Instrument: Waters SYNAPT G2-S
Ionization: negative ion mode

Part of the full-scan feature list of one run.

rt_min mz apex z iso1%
13.80 208.934 2.8e2 - -
13.80 456.784 2.7e2 - -
13.80 592.717 2.6e2 - -
13.80 231.868 2.6e2 - -
13.80 591.715 2.5e2 - -
13.80 266.832 2.4e2 - -
13.80 650.747 2.3e2 - -
13.80 631.703 2.2e2 - -
13.80 456.749 2.2e2 - -
13.80 303.910 2.0e2 - -
13.80 410.778 1.9e2 - -
13.80 500.774 1.8e2 - -
13.80 411.786 1.6e2 - -
13.88 488.819 1.3e3 1 41
13.88 163.941 1.1e3 - -
13.88 323.851 7.4e2 - -
13.88 391.837 7.3e2 1 38
13.88 307.886 5.3e2 - -
13.88 233.928 5.0e2 - -
13.88 229.872 5.0e2 - -
13.88 439.881 4.8e2 - -
13.88 574.747 4.7e2 - -
13.88 618.776 4.7e2 - -
13.88 379.817 4.2e2 - -
13.88 496.775 2.7e2 - -
13.88 410.805 2.2e2 - -
13.88 315.878 2.1e2 - -
13.88 520.792 1.4e2 - -
13.94 329.868 8.8e2 - -
13.94 278.851 8.3e2 - -
13.94 359.866 5.7e2 - -
13.94 556.804 4.7e2 - -
13.94 279.855 4.0e2 - -
13.94 388.796 3.9e2 - -
13.94 245.893 3.6e2 - -
13.94 272.875 2.6e2 - -
13.94 490.801 2.5e2 - -
13.94 776.625 2.5e2 - -
13.94 506.760 2.4e2 - -
13.94 497.773 2.1e2 - -
13.94 498.774 2.1e2 - -
13.94 161.893 2.0e2 - -
13.94 427.746 1.3e2 - -
14.02 428.788 5.1e2 - -
14.02 311.830 4.0e2 - -
14.02 148.900 3.8e2 - -
14.02 624.790 3.8e2 - -
14.02 272.880 2.9e2 - -
14.02 611.798 2.2e2 - -
14.02 261.888 2.1e2 - -
14.07 152.922 3.0e2 - -
14.07 422.814 3.0e2 - -
14.07 401.827 2.5e2 - -
14.07 147.935 2.1e2 - -
14.07 563.822 1.6e2 - -
14.15 267.897 1.5e2 - -
14.15 408.846 1.5e2 - -
14.27 349.847 3.7e2 - -
14.27 331.856 1.9e2 - -
14.27 303.842 1.7e2 - -
14.27 241.906 1.5e2 - -
14.34 435.840 1.0e2 - -
14.40 418.842 2.3e2 - -
14.40 241.890 1.9e2 - -
14.40 358.827 1.5e2 - -
14.48 254.922 4.2e2 - -
14.48 376.876 1.4e2 - -
14.54 309.865 2.0e2 - -
14.54 565.800 1.7e2 - -
14.54 466.849 1.6e2 - -
14.54 164.957 1.4e2 - -
14.62 473.089 2.0e2 - -
14.67 322.907 3.7e2 - -
14.67 575.786 1.6e2 - -
